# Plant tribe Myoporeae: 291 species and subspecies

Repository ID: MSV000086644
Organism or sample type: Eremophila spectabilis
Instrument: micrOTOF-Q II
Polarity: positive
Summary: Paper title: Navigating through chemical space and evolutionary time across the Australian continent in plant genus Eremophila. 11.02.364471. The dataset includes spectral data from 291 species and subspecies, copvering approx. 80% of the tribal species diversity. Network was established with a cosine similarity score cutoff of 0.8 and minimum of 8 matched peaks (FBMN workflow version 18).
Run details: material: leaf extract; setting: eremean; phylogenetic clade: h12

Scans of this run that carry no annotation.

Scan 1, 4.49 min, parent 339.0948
> 25 %: 163.0382, 177.0543. 5–25 %: 69.0297, 85.0258, 86.0307, 89.0365, 95.0455, 117.0309, 145.0260, 164.0430, 178.0564.

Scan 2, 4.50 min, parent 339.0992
> 25 %: 163.0409, 177.0540. 5–25 %: 69.0382, 127.0337, 145.0291, 178.0568. ≤ 5 %: 108.0922, 164.0394.

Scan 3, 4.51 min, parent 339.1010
> 25 %: 177.0551. 5–25 %: 127.0374, 145.0276, 163.0404, 164.0434, 178.0667. ≤ 5 %: 117.0371, 194.0761, 297.1586.

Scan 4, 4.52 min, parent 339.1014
> 25 %: 145.0291, 177.0551. 5–25 %: 69.0325, 85.0240, 127.0333, 146.0290, 149.0602, 163.0382, 178.0561. ≤ 5 %: 157.0928, 194.0592, 195.0861.

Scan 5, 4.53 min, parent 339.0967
> 25 %: 145.0268, 177.0557. 5–25 %: 127.0361, 163.0398, 164.0420, 178.0618. ≤ 5 %: 69.0321, 95.0442, 117.0317, 147.0454.

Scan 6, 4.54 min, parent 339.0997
> 25 %: 145.0268, 177.0535. 5–25 %: 69.0325, 99.0401, 127.0338, 146.0366, 163.0372, 164.0426, 178.0596. ≤ 5 %: 95.0726, 137.0488.

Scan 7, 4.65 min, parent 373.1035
> 25 %: 105.0332. 5–25 %: 106.0355, 141.0182, 179.0683, 197.0813. ≤ 5 %: 73.0300, 85.0298, 113.0219, 141.0526, 159.0255, 163.0358, 177.0555.

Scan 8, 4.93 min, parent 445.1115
> 25 %: 177.0538. 5–25 %: 145.0286, 178.0565. ≤ 5 %: 70.0665, 89.0365, 105.0318, 141.0155, 269.1299, 292.1312, 293.1994, 353.0895.

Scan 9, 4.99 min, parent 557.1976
> 25 %: 70.0654, 177.0556. 5–25 %: 71.0695, 91.0664, 178.0546, 211.0888, 371.6829, 375.7321.

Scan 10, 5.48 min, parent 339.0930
> 25 %: 177.0543. 5–25 %: 81.0336, 85.0263, 109.0328, 117.0330, 121.0979, 145.0305, 149.0610, 178.0540. ≤ 5 %: 127.0357, 332.2254.

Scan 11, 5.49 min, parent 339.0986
> 25 %: 177.0531. 5–25 %: 69.0314, 145.0287, 178.0562. ≤ 5 %: 81.0347, 89.0388, 111.0485, 121.1198, 127.0523, 139.0409, 179.1062, 321.1076.

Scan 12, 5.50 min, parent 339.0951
> 25 %: 145.0294, 177.0542. 5–25 %: 69.0335, 81.0320, 111.0431, 117.0306, 146.0299, 149.0875, 178.0583. ≤ 5 %: 81.0832, 127.0398.

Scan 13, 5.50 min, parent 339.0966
> 25 %: 145.0291, 177.0543. 5–25 %: 81.0323, 117.0335, 178.0558, 179.0621. ≤ 5 %: 69.0344, 73.0296, 83.0466, 99.0443, 123.0797, 126.1347, 127.0433, 146.0294, 247.0579, 309.1063.

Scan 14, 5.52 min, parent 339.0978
> 25 %: 145.0314, 177.0536. 5–25 %: 69.0347, 117.0311, 178.0592. ≤ 5 %: 81.0345, 99.0444, 109.0247, 109.0641, 127.0429, 137.0688, 139.0352, 146.0279, 147.0425, 250.0398.

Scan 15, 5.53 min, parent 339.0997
> 25 %: 145.0279, 177.0556. 5–25 %: 81.0353, 139.0370, 178.0554. ≤ 5 %: 69.0311, 97.0255, 109.0371, 117.0311, 127.0395, 146.0356, 149.0616, 159.0764, 195.0758, 277.1098.

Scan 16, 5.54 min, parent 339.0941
> 25 %: 145.0270, 177.0537. 5–25 %: 69.0330, 178.0587. ≤ 5 %: 117.0357, 146.0302, 149.0583.

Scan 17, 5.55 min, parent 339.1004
> 25 %: 177.0549. 5–25 %: 117.0320, 127.0389, 145.0261, 178.0586. ≤ 5 %: 81.0337, 85.0287, 99.0422, 100.0632, 105.0726, 109.0290, 173.0777.

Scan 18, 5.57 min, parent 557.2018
> 25 %: 70.0648. 5–25 %: 163.0358, 177.0551, 219.1118, 339.1026, 408.1523.

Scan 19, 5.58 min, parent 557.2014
> 25 %: 70.0648. 5–25 %: 71.0668, 149.0951, 177.0574, 321.1089, 339.1182, 557.1971. ≤ 5 %: 201.1033.

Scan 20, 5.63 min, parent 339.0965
> 25 %: 177.0549. 5–25 %: 69.0334, 145.0272, 146.0286, 178.0566. ≤ 5 %: 117.0372, 127.0365, 179.0563.

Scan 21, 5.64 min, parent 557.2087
> 25 %: 70.0647. 5–25 %: 71.0690, 177.0563, 178.0604, 557.2103. ≤ 5 %: 219.1203, 219.1697, 409.2376.

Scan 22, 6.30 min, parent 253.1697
> 25 %: 81.0691, 93.0690, 95.0849, 105.0691, 107.0863, 109.0632, 121.1018, 123.1170, 133.1011, 135.1171, 139.0730, 149.1304, 161.0942, 175.1094, 217.1592. 5–25 %: 69.0692, 85.0288, 97.1009, 109.1037, 111.0797, 119.0843, 121.0620, 123.0814, 125.0958, 135.0800, 151.1125, 173.1310, 189.1627.

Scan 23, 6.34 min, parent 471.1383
> 25 %: 163.0376. 5–25 %: 71.0491, 85.0294, 164.0427, 307.0807. ≤ 5 %: 129.0528, 181.0567, 219.1007, 291.1211.

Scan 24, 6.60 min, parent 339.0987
> 25 %: 145.0276, 177.0525. 5–25 %: 85.0261, 99.0441, 109.0286, 149.0623, 178.0563. ≤ 5 %: 81.0354, 117.0265, 119.0913, 179.1097, 231.1311, 263.1205.

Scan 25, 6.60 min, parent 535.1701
> 25 %: 177.0551. 5–25 %: 178.0588, 179.0698, 321.0945, 339.1039. ≤ 5 %: 117.0284, 145.0234, 151.0736, 161.0585, 163.0808, 195.0695, 340.1149.

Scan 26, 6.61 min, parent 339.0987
> 25 %: 145.0265, 177.0544. 5–25 %: 81.0329, 85.0281, 99.0445, 178.0607. ≤ 5 %: 69.0365, 109.0256, 146.0257, 163.0686, 204.1052, 213.1519, 231.1406.

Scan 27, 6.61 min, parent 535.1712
> 25 %: 177.0547. 5–25 %: 178.0585, 179.0706, 321.0970, 339.1078. ≤ 5 %: 145.0282, 161.0595, 180.0751, 195.0697, 340.1144.

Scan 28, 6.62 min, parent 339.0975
> 25 %: 145.0269, 177.0545. 5–25 %: 81.0366, 85.0279, 99.0436, 109.0277, 117.0368, 178.0579, 231.1386. ≤ 5 %: 97.0297, 111.0838, 126.0969, 145.1084, 146.0332, 149.0598, 179.0667, 179.1423, 195.0622, 262.0957, 321.1014.

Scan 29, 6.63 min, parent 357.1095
> 25 %: 177.0542. 5–25 %: 69.0293, 109.0387, 119.0799, 145.0284, 163.0381, 178.0561, 195.0749.

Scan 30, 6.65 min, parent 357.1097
> 25 %: 177.0564. 5–25 %: 85.0292, 145.0273, 178.0546, 179.0691, 190.0854, 263.1491.

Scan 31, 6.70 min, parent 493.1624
> 25 %: 177.0547, 339.1093. 5–25 %: 178.0562, 340.1121. ≤ 5 %: 97.0319, 195.0693.

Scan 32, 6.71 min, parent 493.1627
> 25 %: 177.0547, 339.1084. 5–25 %: 178.0553, 340.1119. ≤ 5 %: 97.0281, 145.0285, 321.0982.

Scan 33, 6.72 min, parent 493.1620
> 25 %: 177.0547, 339.1085. 5–25 %: 178.0573. ≤ 5 %: 145.0263, 321.0968, 340.1117.

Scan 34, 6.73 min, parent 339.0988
> 25 %: 145.0288, 177.0548. 5–25 %: 178.0582. ≤ 5 %: 69.0332, 85.0283, 97.0295, 117.0337, 146.0322, 149.0587.

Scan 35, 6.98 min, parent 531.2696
> 25 %: 219.1734. 5–25 %: 95.0853, 97.0258, 109.0977, 115.0385, 133.0493, 135.1137, 137.0932, 201.1629, 220.1778, 237.1828, 238.0882. ≤ 5 %: 180.1161.

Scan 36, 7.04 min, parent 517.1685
> 25 %: 177.0547, 355.1197. 5–25 %: 145.0287, 147.0451, 163.0394, 178.0576, 179.0701, 321.0974, 327.1187, 339.1042, 356.1213. ≤ 5 %: 129.0639, 137.0583, 151.0349, 153.0512, 180.0668, 195.0619, 231.0657, 249.0704, 249.1179, 286.0893, 299.0803, 322.1152, 324.1094, 337.1001, 340.1118, 373.1204, 499.3098.

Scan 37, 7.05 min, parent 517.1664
> 25 %: 177.0552. 5–25 %: 137.0596, 147.0438, 163.0363, 178.0572, 179.0685, 321.0966, 327.1281, 339.1112, 355.1206. ≤ 5 %: 145.0249, 151.0345, 153.0533, 180.0733, 203.0738, 231.0613, 249.0729, 250.0802, 287.0917, 295.0977, 340.1313, 356.1245.

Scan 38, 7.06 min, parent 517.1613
> 25 %: 177.0546. 5–25 %: 147.0449, 178.0595, 179.0711, 321.1038, 327.1249, 355.1200, 356.1237. ≤ 5 %: 137.0599, 145.0293, 153.0553, 163.0405, 180.0710, 231.0644, 299.0927, 328.1268, 339.1073.

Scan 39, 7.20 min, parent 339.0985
> 25 %: 145.0270, 177.0553. 5–25 %: 81.0331, 85.0279, 89.0363, 97.0251, 146.0311, 149.0698, 178.0571, 219.0898. ≤ 5 %: 109.0684, 137.0547.

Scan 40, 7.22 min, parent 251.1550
> 25 %: 191.1425. 5–25 %: 79.0536, 93.0692, 95.0857, 105.0719, 107.0861, 119.0841, 121.1012, 123.0821, 131.0856, 133.1015, 135.0779, 137.0929, 145.1007, 147.0779, 147.1173, 149.0940, 159.1183, 161.1323, 161.1658, 171.1174, 173.1308, 175.1089, 175.1409, 189.1294, 189.1641, 192.1428, 193.1559.

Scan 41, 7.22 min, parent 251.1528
> 25 %: 145.1008, 191.1441. 5–25 %: 81.0699, 85.0650, 91.0552, 93.0690, 95.0850, 97.0669, 105.0687, 107.0835, 111.0792, 119.0854, 121.1009, 131.0841, 133.1005, 135.0798, 137.0943, 147.1167, 149.1311, 157.1054, 159.1143, 172.1277, 173.1345, 175.1522, 189.1595, 192.1492, 193.1597, 215.1452.

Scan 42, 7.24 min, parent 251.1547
> 25 %: 145.1010, 173.1321, 191.1445. 5–25 %: 79.0543, 81.0713, 93.0706, 95.0846, 97.0649, 105.0714, 107.0873, 119.0858, 121.1025, 131.0855, 133.0998, 135.1162, 147.0762, 147.1170, 149.1332, 159.1211, 161.0963, 161.1381, 175.1152, 175.1490, 189.1654, 192.1476, 193.1591, 205.1700, 215.1451.

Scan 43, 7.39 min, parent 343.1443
> 25 %: 93.0691, 121.1004, 149.0965, 177.0543. 5–25 %: 67.0521, 79.0530, 93.0320, 103.0584, 105.0717, 111.0445, 122.1028, 131.0484, 131.0887, 150.0974, 159.0488, 167.1025, 178.0588. ≤ 5 %: 121.0646, 161.1403, 175.0387, 177.1694, 201.0960.

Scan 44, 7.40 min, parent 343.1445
> 25 %: 93.0699, 121.1019, 149.0974, 159.0413, 177.0527. 5–25 %: 77.0380, 79.0538, 91.0548, 94.0734, 103.0564, 105.0677, 107.0489, 111.0429, 121.0671, 131.0483, 150.0986, 167.1014, 175.0402, 178.0587. ≤ 5 %: 81.0296, 81.0678, 107.0863, 122.0995, 149.0587, 160.0500, 242.1657, 279.1896, 325.1399.

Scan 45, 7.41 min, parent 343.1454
> 25 %: 93.0710, 121.1014, 149.0956, 159.0434, 177.0541. 5–25 %: 77.0365, 79.0548, 91.0564, 93.0361, 94.0752, 103.0662, 105.0714, 107.0493, 111.0403, 121.0704, 131.0492, 131.0827, 149.0585, 150.0961, 167.1058, 175.0423, 178.0575. ≤ 5 %: 81.0318, 95.0458, 107.0891, 122.1054, 176.8966, 205.1548.

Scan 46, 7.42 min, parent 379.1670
> 25 %: 121.0651, 149.0580, 177.0547. 5–25 %: 150.0623, 167.0713, 178.0561, 195.0645. ≤ 5 %: 81.0711, 93.0715, 111.0623, 133.0569, 150.0959, 159.0429, 160.0448, 167.1064, 247.2145.

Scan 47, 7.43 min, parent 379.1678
> 25 %: 149.0594, 177.0538. 5–25 %: 93.0684, 121.0660, 150.0644, 167.0706, 178.0607, 195.0651. ≤ 5 %: 79.0546, 81.0729, 105.0703, 131.0473, 139.0735, 159.0430, 173.1566, 196.0728, 231.0457.

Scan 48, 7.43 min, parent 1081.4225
> 25 %: 343.1546, 361.1647, 379.1735, 380.1806. 5–25 %: 177.0538, 195.0616, 344.1539, 362.1701, 541.2414. ≤ 5 %: 179.1014, 196.0765, 339.1101, 343.2627, 381.1884, 487.1892, 541.1807.

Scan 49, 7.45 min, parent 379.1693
> 25 %: 121.0640, 149.0591, 177.0544. 5–25 %: 150.0606, 167.0715, 167.1031, 195.0671. ≤ 5 %: 81.0694, 93.0671, 105.0677, 135.1066, 139.0747, 159.0406, 167.1330, 178.0546, 266.1823, 327.1773.

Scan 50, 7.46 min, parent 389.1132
> 25 %: 177.0539. 5–25 %: 145.0308, 149.0627, 175.0407, 178.0555, 179.0598, 195.0654. ≤ 5 %: 89.0345, 135.0600, 279.0889.

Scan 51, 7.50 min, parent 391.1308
> 25 %: 177.0553. 5–25 %: 121.0640, 145.0253, 149.0632, 151.0761, 161.0625, 162.0766, 178.0638, 179.0719, 195.0616, 197.0880, 211.0709, 359.2088. ≤ 5 %: 81.0719, 242.0944, 289.1461.
